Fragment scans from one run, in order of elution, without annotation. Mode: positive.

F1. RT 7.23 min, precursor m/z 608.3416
{608.342, 100}, {591.333, 5}, {590.326, 4}, {581.337, 2},
{494.234, 4}, {493.226, 20}, {492.222, 45}, {446.214, 2},
{439.187, 3}, {407.199, 2}, {355.281, 5}, {353.173, 3},
{352.174, 13}, {350.159, 2}, {309.131, 8}, {278.095, 2},
{256.126, 2}, {255.121, 7}, {176.069, 3}

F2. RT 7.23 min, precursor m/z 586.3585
{586.353, 27}, {584.344, 70}, {570.344, 13}, {569.350, 25},
{568.347, 100}, {567.319, 12}, {553.354, 32}, {552.349, 82},
{535.336, 14}, {534.343, 18}, {478.307, 14}, {452.331, 12},
{452.227, 33}, {424.223, 21}, {414.217, 15}, {356.279, 11},
{355.285, 14}, {333.301, 15}, {331.196, 13}, {330.190, 23},
{328.176, 27}, {308.230, 12}, {220.097, 14}, {215.133, 13},
{177.090, 12}, {154.088, 11}, {152.074, 32}, {115.102, 13}

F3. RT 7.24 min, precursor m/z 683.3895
{683.387, 79}, {656.348, 5}, {575.349, 5}, {569.280, 10},
{568.271, 26}, {567.267, 100}, {547.276, 5}, {521.260, 7},
{518.734, 5}, {428.223, 6}, {427.217, 13}, {425.211, 8},
{402.182, 5}, {393.167, 6}, {392.167, 11}, {389.224, 6},
{386.238, 5}, {384.179, 14}, {378.098, 5}, {356.287, 7},
{355.282, 100}, {330.165, 7}, {319.127, 5}, {278.100, 8},
{240.029, 5}, {165.131, 6}, {162.135, 5}, {121.012, 5}

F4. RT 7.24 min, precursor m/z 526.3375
{510.333, 11}, {509.331, 38}, {508.327, 100}, {508.199, 5},
{300.147, 10}, {207.172, 6}, {179.181, 5}, {116.069, 4}

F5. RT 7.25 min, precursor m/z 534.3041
{534.305, 100}, {531.395, 3}, {531.282, 3}, {420.199, 3},
{397.170, 7}, {395.192, 3}, {392.172, 3}, {390.261, 3},
{365.177, 5}, {364.174, 11}, {350.176, 5}, {342.185, 4},
{339.162, 7}, {338.158, 28}, {307.136, 3}, {298.158, 3},
{296.114, 4}, {295.117, 8}, {280.147, 6}, {278.140, 3},
{259.140, 3}, {241.298, 3}, {241.105, 22}, {237.133, 4},
{194.080, 4}, {181.097, 3}, {176.067, 8}, {138.058, 3}

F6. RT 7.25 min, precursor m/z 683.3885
{683.389, 100}, {681.407, 4}, {681.372, 5}, {666.370, 4},
{650.401, 4}, {636.356, 5}, {569.277, 8}, {568.270, 23},
{567.268, 84}, {547.369, 4}, {490.273, 5}, {428.223, 4},
{427.220, 30}, {425.208, 6}, {407.210, 5}, {392.165, 9},
{387.185, 4}, {385.173, 5}, {384.175, 10}, {376.204, 5},
{356.284, 7}, {355.280, 43}, {331.155, 6}, {330.171, 10},
{293.980, 4}, {284.128, 6}, {150.093, 4}, {124.121, 4}

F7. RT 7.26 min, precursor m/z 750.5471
{422.181, 27}, {356.284, 22}, {355.284, 100}

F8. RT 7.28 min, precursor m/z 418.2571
{418.256, 62}, {415.281, 5}, {374.263, 11}, {373.254, 20},
{372.251, 100}, {351.266, 7}, {350.270, 20}, {318.247, 7},
{257.180, 5}, {144.103, 8}, {142.086, 23}

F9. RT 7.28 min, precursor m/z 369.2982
{369.298, 100}, {367.282, 14}, {367.222, 6}, {366.432, 3},
{352.281, 3}, {351.275, 6}, {351.190, 3}, {350.268, 28},
{316.147, 4}, {312.027, 4}, {294.249, 4}, {291.169, 3},
{286.122, 4}, {275.186, 3}, {251.148, 4}, {249.221, 3},
{223.170, 4}, {207.191, 4}, {187.153, 4}, {145.105, 3},
{143.081, 4}, {142.085, 7}, {122.063, 3}, {114.057, 5},
{105.074, 5}, {98.976, 3}, {98.100, 3}, {72.911, 3}

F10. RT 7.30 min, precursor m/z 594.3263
{594.326, 27}, {478.204, 9}, {455.177, 9}, {440.189, 9},
{423.183, 19}, {422.180, 100}, {408.163, 4}, {339.162, 9},
{338.158, 50}, {336.141, 8}, {295.116, 8}, {241.105, 10}

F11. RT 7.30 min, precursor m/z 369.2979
{369.298, 100}, {367.284, 9}, {367.221, 4}, {352.277, 4},
{351.276, 9}, {350.270, 27}, {349.261, 3}, {345.732, 3},
{337.215, 3}, {333.272, 3}, {320.911, 4}, {320.704, 5},
{305.178, 4}, {278.794, 4}, {255.046, 3}, {239.105, 3},
{228.199, 4}, {227.121, 3}, {225.190, 4}, {209.192, 4},
{193.153, 3}, {180.181, 4}, {163.155, 4}, {145.105, 4},
{144.098, 6}, {142.087, 8}, {128.070, 4}, {95.071, 4}

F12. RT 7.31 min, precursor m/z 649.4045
{649.412, 6}, {561.672, 4}, {533.282, 18}, {393.237, 5},
{392.167, 9}, {386.793, 4}, {356.286, 16}, {355.282, 100},
{350.264, 6}, {337.236, 4}, {302.182, 4}, {296.180, 6},
{278.189, 4}, {163.051, 4}, {145.103, 6}, {128.079, 4},
{115.057, 5}

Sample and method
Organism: Cyanobacteria
Mass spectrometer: maXis
Preparation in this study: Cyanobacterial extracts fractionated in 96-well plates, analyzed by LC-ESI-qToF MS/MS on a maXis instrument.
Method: LC-ESI-qToF MS/MS, maXis
Project: Cyanobacteria
